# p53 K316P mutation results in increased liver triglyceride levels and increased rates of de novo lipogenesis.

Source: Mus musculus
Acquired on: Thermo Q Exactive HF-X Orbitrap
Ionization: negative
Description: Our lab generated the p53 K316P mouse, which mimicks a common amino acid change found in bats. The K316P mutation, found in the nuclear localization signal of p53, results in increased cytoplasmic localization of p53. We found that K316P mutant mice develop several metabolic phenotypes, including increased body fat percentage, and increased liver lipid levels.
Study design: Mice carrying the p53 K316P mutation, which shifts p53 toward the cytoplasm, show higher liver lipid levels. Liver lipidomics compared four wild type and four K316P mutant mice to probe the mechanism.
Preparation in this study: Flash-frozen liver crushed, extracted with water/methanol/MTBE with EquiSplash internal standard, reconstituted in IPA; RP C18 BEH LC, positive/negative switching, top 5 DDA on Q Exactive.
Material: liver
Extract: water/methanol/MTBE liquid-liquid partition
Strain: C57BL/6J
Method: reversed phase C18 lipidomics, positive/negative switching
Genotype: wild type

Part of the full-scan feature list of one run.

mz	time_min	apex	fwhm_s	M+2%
411.0068	17.45	1.0e5	17	-
318.9825	17.47	1.5e5	25	-
1765.9487	17.47	1.2e5	21	-
316.9483	17.52	1.7e5	37	-
680.9855	17.52	1.1e5	9	-
963.1328	17.54	3.9e5	47	-
452.9233	17.54	1.6e5	26	-
714.8459	17.54	1.3e5	15	-
861.6235	17.54	1.1e5	13	-
648.0469	17.54	1.0e5	14	-
485.0044	17.54	1.0e5	8	-
862.6302	17.57	3.0e5	17	-
656.8865	17.59	1.9e5	17	-
845.0733	17.59	1.7e5	89	-
536.8857	17.59	1.2e5	8	-
1799.1155	17.61	9.1e5	8	-
863.5432	17.61	3.8e5	8	-
588.8989	17.61	2.1e5	17	-
863.5292	17.63	4.6e5	17	-
604.8725	17.63	1.5e5	16	-
1825.2506	17.63	1.4e5	9	-
520.9110	17.65	2.5e5	21	-
724.8744	17.65	1.7e5	10	-
863.6234	17.65	1.3e5	13	-
1265.9801	17.69	1.6e5	14	-
384.9361	17.69	1.4e5	30	-
1185.8352	17.69	1.4e5	21	-
487.0208	17.69	1.0e5	12	-
373.0109	17.69	7.9e4	8	-
235.9261	17.80	1.9e5	41	-
306.9998	17.82	1.0e5	33	-
1765.9464	17.86	1.2e5	10	-
286.9929	17.88	1.1e5	13	-
1265.9815	17.90	1.3e5	12	-
843.0648	17.92	1.7e5	81	-
1051.0748	17.92	1.1e5	8	-
440.9995	17.94	1.0e5	61	-
863.6150	17.96	1.8e5	18	-
411.0064	17.96	8.0e4	11	-
1228.8300	17.98	1.5e5	37	-
302.0308	18.00	1.2e5	11	-
236.9958	18.02	1.2e5	6	-
415.0008	18.02	1.0e5	11	-
218.7215	18.05	2.8e5	13	-
863.5502	18.07	3.5e5	11	-
302.2203	18.07	1.4e5	11	-
497.0959	18.07	1.0e5	10	-
314.9872	18.08	1.0e5	39	-
300.9915	18.08	9.7e4	10	-
286.9931	18.10	9.1e4	8	-
284.0202	18.12	1.1e5	12	-
454.0369	18.14	1.1e5	9	-
229.0711	18.14	9.1e4	9	-
1075.0748	18.17	1.4e5	8	-
862.5287	18.17	1.2e5	7	-
864.5290	18.18	1.7e5	17	-
1185.8338	18.18	1.4e5	8	-
218.7253	18.22	3.0e5	31	-
630.0436	18.22	9.2e4	6	-
680.0367	18.23	1.4e5	76	-
1229.8367	18.23	1.1e5	7	-
863.5964	18.25	2.0e5	18	-
498.0425	18.25	1.1e5	29	-
581.0524	18.25	9.5e4	12	-
454.0370	18.29	8.2e4	13	-
1265.9838	18.31	1.3e5	10	-
497.0963	18.31	1.1e5	18	-
648.0469	18.31	1.0e5	45	-
350.9885	18.31	8.0e4	13	-
830.5958	18.33	8.5e4	10	-
1799.1175	18.35	1.3e5	21	-
863.5201	18.38	4.5e5	14	-
305.0228	18.38	1.0e5	8	-
347.0123	18.40	8.8e4	26	-
297.1532	18.42	1.0e5	11	-
250.9949	18.42	7.7e4	8	-
258.0255	18.43	7.6e4	9	-
802.5622	18.46	3.3e5	9	-
542.0894	18.46	1.3e5	8	-
742.5396	18.46	9.6e4	11	-
221.8423	18.46	8.9e4	10	-
862.5239	18.47	1.5e5	18	-
302.0308	18.47	1.2e5	46	-
894.0444	18.47	8.5e4	13	-
1198.8193	18.49	1.3e5	7	-
300.9915	18.49	9.3e4	9	-
683.0449	18.53	1.6e5	36	-
306.9997	18.53	1.0e5	26	-
581.0523	18.53	9.5e4	7	-
1185.8339	18.59	1.2e5	23	-
862.6283	18.61	3.4e5	9	-
669.0519	18.61	1.3e5	70	-
341.0043	18.61	1.1e5	15	-
862.5393	18.61	1.1e5	11	-
229.0722	18.61	9.1e4	50	-
228.9459	18.61	7.2e4	30	-
864.5487	18.62	1.2e5	11	-
863.6154	18.64	1.8e5	9	-
218.7196	18.64	1.7e5	9	-
350.9889	18.66	9.3e4	18	-
